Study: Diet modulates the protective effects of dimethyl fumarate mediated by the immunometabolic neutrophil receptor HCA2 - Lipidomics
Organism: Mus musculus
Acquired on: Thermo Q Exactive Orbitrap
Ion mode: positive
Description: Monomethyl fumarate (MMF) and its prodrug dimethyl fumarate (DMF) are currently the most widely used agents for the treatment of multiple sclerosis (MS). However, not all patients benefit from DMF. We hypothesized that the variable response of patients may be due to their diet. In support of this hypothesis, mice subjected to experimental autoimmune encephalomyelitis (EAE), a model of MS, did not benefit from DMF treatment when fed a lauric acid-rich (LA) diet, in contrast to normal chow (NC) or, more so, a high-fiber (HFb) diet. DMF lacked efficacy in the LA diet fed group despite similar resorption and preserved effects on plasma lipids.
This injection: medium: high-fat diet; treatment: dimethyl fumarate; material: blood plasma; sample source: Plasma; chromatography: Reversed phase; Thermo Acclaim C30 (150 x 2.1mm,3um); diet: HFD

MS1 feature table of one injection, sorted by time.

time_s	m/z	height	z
177	744.9683	2.3e6	-
177	688.4433	1.7e6	3
177	905.2319	1.5e6	3
177	762.9754	7.9e5	-
181	899.2295	1.1e7	3
181	884.5544	1.1e7	3
181	869.8789	1.0e7	3
181	459.2451	9.0e6	1
181	855.2034	7.6e6	3
181	825.8523	6.7e6	-
181	723.2074	4.2e6	1
181	913.5833	4.1e6	2
181	856.5442	4.0e6	-
181	711.9503	3.8e6	2
181	847.5441	3.6e6	2
181	869.5589	3.5e6	2
181	972.6066	3.5e6	3
181	915.9183	3.4e6	-
181	891.5707	3.4e6	2
181	959.6090	3.3e6	-
181	701.1937	3.2e6	-
181	864.5388	3.1e6	3
181	755.9753	2.7e6	-
181	806.1701	2.6e6	-
181	849.5282	2.5e6	1
181	690.1875	2.5e6	-
181	935.5943	2.1e6	2
181	1230.2645	1.8e6	2
181	832.1902	1.2e6	-
181	615.0665	1.1e6	-
184	913.9050	8.4e6	3
184	958.9340	4.4e6	1
184	835.1884	3.7e6	-
184	1274.3027	3.3e6	-
184	878.8789	2.6e6	3
184	825.5311	2.6e6	2
184	702.2012	2.4e6	-
184	827.8647	2.1e6	-
184	629.7423	2.1e6	-
184	850.1963	2.0e6	3
184	700.9429	1.9e6	-
186	1261.3129	7.2e6	2
186	826.5213	5.5e6	3
186	1019.1254	4.4e6	-
186	746.2270	1.7e6	-
186	753.4805	1.1e6	-
189	496.3071	1.1e7	-
189	826.1874	8.6e6	1
189	840.5287	8.5e6	3
189	1029.6224	5.2e6	1
189	1258.8050	5.1e6	-
189	811.1778	5.0e6	3
189	796.5027	4.8e6	3
189	856.2076	4.7e6	-
189	1014.1493	4.2e6	-
189	679.4327	3.2e6	-
189	820.5119	2.7e6	-
189	790.8266	2.6e6	-
189	313.2712	2.5e6	-
189	689.9365	1.5e6	-
189	835.5218	1.3e6	3
192	1534.9942	9.1e6	1
192	856.8822	4.3e6	-
192	781.8276	3.3e6	3
192	767.8209	2.9e6	-
192	805.8374	2.5e6	-
192	1098.1872	2.3e6	-
192	767.1517	2.2e6	-
192	776.4869	1.6e6	-
192	1207.7498	1.5e6	2
192	791.1612	1.5e6	-
192	1318.8155	1.4e6	-
194	454.2899	8.5e6	-
194	1561.0080	7.5e6	1
194	511.3853	5.2e6	-
194	1093.7126	3.8e6	-
194	1055.6353	2.8e6	-
194	807.1862	1.5e6	-
194	798.1796	1.5e6	-
198	747.8167	4.6e6	3
198	1081.6505	3.2e6	-
198	1052.6680	1.2e6	-
198	753.1457	8.9e5	-
200	485.2607	9.4e6	1
200	487.3494	6.1e6	1
200	551.3776	5.4e6	1
200	752.8107	4.1e6	-
200	560.3075	3.6e6	1
200	1069.1859	3.0e6	-
200	777.1663	2.1e6	3
200	492.3046	1.4e6	-
200	680.4438	1.2e6	-
200	612.3204	1.1e6	-
200	937.0626	1.0e6	-
200	761.8150	1.0e6	-
203	703.7909	1.0e7	3
203	480.3055	6.7e6	-
203	718.4659	6.3e6	3
203	1002.6442	5.5e6	2
203	733.1411	5.3e6	3
203	1047.1706	3.7e6	-
203	762.4914	3.4e6	3
203	1024.6576	3.2e6	2
203	1053.6787	2.9e6	1
203	870.5218	2.8e6	2
203	1091.6968	2.7e6	-
203	562.3442	2.5e6	-
203	1031.6973	2.4e6	-
203	892.5352	2.1e6	2
203	923.5967	1.9e6	2
203	902.0858	1.7e6	2
203	1046.6647	1.7e6	-
203	914.5481	1.4e6	-
203	651.4272	1.2e6	-
203	946.1105	1.1e6	-
203	950.6052	7.8e5	-
203	651.7611	6.8e5	-
203	791.8407	6.0e5	-
206	689.1155	1.1e7	3
206	958.6175	9.1e6	2
206	980.6304	8.1e6	2
206	826.4956	3.0e6	2
206	848.5091	2.9e6	2
206	857.5553	2.8e6	2
206	879.5715	2.1e6	2
206	621.7418	1.9e6	3
206	928.0907	1.8e6	2
206	309.2764	1.5e6	-
206	862.0076	1.3e6	1
206	636.4188	1.2e6	-
206	607.0665	1.1e6	-
206	654.4238	5.6e5	-
209	480.3418	7.8e6	-
209	570.3498	6.3e6	-
209	804.4826	2.9e6	2
209	374.3002	2.7e6	1
209	817.9822	2.6e6	2
209	835.5453	2.6e6	2
209	352.3184	2.6e6	-
209	795.9690	2.4e6	2
209	773.9571	2.1e6	2
209	839.9954	2.0e6	2
209	813.5312	2.0e6	2
209	906.0781	1.5e6	2
209	511.2767	1.1e6	-
209	592.7257	9.1e5	-
209	595.3868	7.6e5	-
209	1282.7519	6.2e5	1
209	784.5731	6.0e5	-
209	502.3242	5.9e5	-
209	828.5987	5.6e5	-
212	615.7389	1.1e7	3
212	601.0635	8.5e6	3
212	884.0640	2.2e6	1
212	782.4695	1.6e6	2
212	679.4135	1.1e6	-
212	751.9445	1.1e6	-
212	769.5055	9.3e5	2
212	610.0627	8.6e5	-
212	760.9588	8.1e5	-
212	747.4930	5.3e5	2
214	586.3884	5.3e6	3
214	840.0390	2.6e6	1
214	818.0263	2.5e6	2
214	862.0525	2.3e6	2
214	598.3832	1.9e6	-
214	791.5189	1.2e6	2
214	445.2660	1.1e6	1
214	1326.7760	6.0e5	-
214	729.9310	5.6e5	-
214	610.7314	5.0e5	-
214	869.0516	4.1e5	-
214	767.9911	2.8e5	-
217	532.3343	1.2e7	1
217	473.2611	3.3e6	1
217	796.0131	3.1e6	1
217	492.3418	2.7e6	1
217	571.7128	2.2e6	3
217	548.3093	1.1e6	-
217	1238.7248	8.6e5	1
217	438.2951	8.1e5	-
217	1027.6631	6.0e5	-
217	580.7120	4.4e5	-
217	600.3214	4.4e5	-
217	725.4804	3.7e5	-
217	632.1670	3.2e5	-
217	765.4877	3.1e5	-
217	1111.5037	3.0e5	-
217	743.4312	2.7e5	-
217	1221.7000	2.4e5	-
220	782.5140	1.2e7	2
220	760.5012	8.2e6	2
220	774.0008	2.4e6	2
220	751.9873	1.5e6	2
220	614.1781	8.4e5	1
220	1150.6727	8.4e5	1
220	1194.6987	7.9e5	1
220	1106.6464	6.9e5	-
220	557.0374	5.6e5	3
220	1326.8620	2.6e5	-
